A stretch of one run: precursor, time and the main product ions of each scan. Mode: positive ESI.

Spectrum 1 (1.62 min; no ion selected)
vs >60%: 680.406, 766.543
s 25-60%: 502.219, 516.279, 681.407, 737.574, 740.568, 767.518, 768.531, 794.603
m 5-25%: 503.222, 517.294, 528.287, 530.362, 653.640, 679.324, 682.364, 738.604, 739.457, 741.501, 756.539, 765.648, 769.531, 782.546, 788.555, 792.632, 793.614, 795.636, 796.515, 812.549, 813.682, 814.512, 816.663, 817.574, 819.669, 840.523

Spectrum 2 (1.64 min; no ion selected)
vs >60%: 680.453, 766.527
s 25-60%: 737.540, 740.567, 767.533
m 5-25%: 502.258, 516.250, 517.191, 528.286, 530.314, 653.502, 654.472, 679.468, 681.432, 682.534, 738.593, 739.491, 741.544, 765.709, 768.663, 769.401, 788.586, 793.545, 794.596, 795.600, 812.595, 813.610, 816.493, 817.560
w <5%: 696.511, 789.711, 790.510, 792.494, 814.514, 819.764

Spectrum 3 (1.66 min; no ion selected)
vs >60%: 680.456, 766.559
s 25-60%: 502.258, 516.312, 681.406, 737.544, 740.495, 767.578, 794.585
m 5-25%: 528.352, 530.294, 653.486, 654.467, 679.358, 682.448, 696.353, 738.644, 739.536, 741.541, 752.633, 765.563, 768.565, 769.612, 780.430, 782.465, 788.572, 789.561, 792.510, 795.537, 812.581, 813.597, 814.670, 816.624, 819.750, 838.585, 840.560

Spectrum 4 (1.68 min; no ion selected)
vs >60%: 680.435, 766.572
s 25-60%: 516.283, 737.590, 740.478, 767.572
m 5-25%: 502.170, 517.269, 530.380, 653.463, 654.395, 679.323, 681.410, 682.269, 696.459, 738.574, 739.594, 741.535, 764.478, 765.571, 768.564, 782.412, 788.505, 789.544, 792.612, 793.643, 794.617, 795.509, 812.562, 813.514, 816.636, 817.503, 828.675, 838.492, 839.586, 840.585

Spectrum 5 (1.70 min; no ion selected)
vs >60%: 680.427, 766.570
s 25-60%: 502.270, 516.132, 681.451, 737.599, 738.633, 740.602, 767.597, 794.573, 812.530
m 5-25%: 516.804, 528.265, 529.201, 530.425, 653.501, 682.517, 696.355, 736.576, 739.622, 741.637, 752.502, 753.483, 765.569, 768.540, 782.520, 788.495, 792.539, 793.617, 795.542, 813.472, 814.648, 816.466, 817.570, 840.601, 841.604

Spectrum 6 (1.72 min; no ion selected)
vs >60%: 680.436, 766.545
s 25-60%: 516.280, 681.496, 737.580, 738.658, 740.506, 767.580, 794.538
m 5-25%: 502.211, 503.316, 517.318, 528.412, 530.377, 653.489, 654.522, 682.405, 741.539, 752.551, 754.442, 765.575, 768.578, 769.606, 783.564, 788.522, 789.539, 793.623, 795.606, 812.546, 813.531, 814.444, 816.643, 819.491, 820.821, 838.417, 840.496

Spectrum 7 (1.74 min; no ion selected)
vs >60%: 680.512, 766.523
s 25-60%: 502.238, 516.275, 681.392, 740.471, 767.552
m 5-25%: 503.258, 517.218, 530.255, 653.517, 654.472, 679.386, 682.377, 696.338, 737.570, 738.607, 739.422, 741.585, 765.668, 768.549, 782.444, 788.581, 789.544, 792.661, 793.672, 794.604, 795.634, 796.554, 812.561, 813.601, 814.595, 816.646, 817.537, 840.529
w <5%: 592.251

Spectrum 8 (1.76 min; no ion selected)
vs >60%: 680.504, 766.623
s 25-60%: 737.558, 740.497, 767.555
m 5-25%: 502.391, 503.272, 516.228, 517.329, 528.276, 530.433, 653.452, 654.545, 679.513, 681.447, 682.398, 696.432, 738.571, 739.536, 741.547, 765.630, 768.542, 769.583, 780.641, 782.438, 788.500, 789.616, 792.587, 794.618, 795.582, 812.562, 814.595, 816.638, 828.593, 840.611
w <5%: 783.268

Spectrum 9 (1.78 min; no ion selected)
vs >60%: 680.499, 766.532
s 25-60%: 681.411, 737.549, 740.539, 767.558
m 5-25%: 502.197, 503.251, 516.278, 517.314, 528.285, 530.377, 653.434, 654.413, 738.673, 741.534, 742.637, 752.448, 765.600, 768.671, 769.609, 782.553, 788.638, 790.565, 792.558, 793.587, 794.574, 795.593, 796.616, 812.554, 813.505, 814.609, 816.528, 817.551, 820.574, 840.588

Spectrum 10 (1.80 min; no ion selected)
vs >60%: 680.426, 766.632
s 25-60%: 502.235, 516.311, 681.414, 740.486, 741.616, 767.589
m 5-25%: 517.313, 528.234, 530.299, 653.598, 654.410, 737.613, 738.639, 739.604, 741.045, 753.559, 765.542, 768.632, 769.547, 782.505, 788.576, 789.672, 792.589, 794.528, 795.603, 812.499, 813.562, 814.508, 815.536, 816.577, 817.581, 818.683, 819.724, 840.537

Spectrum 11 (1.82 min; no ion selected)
vs >60%: 680.429, 766.572
s 25-60%: 681.489, 737.571, 740.547, 767.527, 794.665
m 5-25%: 502.285, 503.276, 516.320, 517.257, 527.924, 530.249, 653.419, 679.459, 682.441, 738.528, 739.565, 741.551, 765.632, 768.570, 782.631, 788.562, 789.615, 792.684, 793.615, 795.697, 812.601, 813.620, 814.570, 816.527, 819.762, 838.527, 840.651, 841.644, 842.462

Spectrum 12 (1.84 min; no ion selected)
vs >60%: 680.446, 766.549
s 25-60%: 516.348, 653.427, 681.455, 737.608, 740.649, 767.534
m 5-25%: 502.179, 528.164, 530.355, 654.317, 682.413, 738.529, 741.546, 752.660, 765.530, 768.296, 768.811, 782.478, 788.457, 789.594, 790.539, 792.556, 793.604, 794.689, 795.642, 811.449, 812.600, 813.571, 814.568, 816.720, 817.561, 822.779, 838.497, 840.626

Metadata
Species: Mus musculus
Mass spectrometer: TSQ Altis
Run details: material: cerebrum (brain); treatment: control diet (OpenStandard Diet); chromatography: None (Direct infusion); sample source: Cerebrum
Dataset: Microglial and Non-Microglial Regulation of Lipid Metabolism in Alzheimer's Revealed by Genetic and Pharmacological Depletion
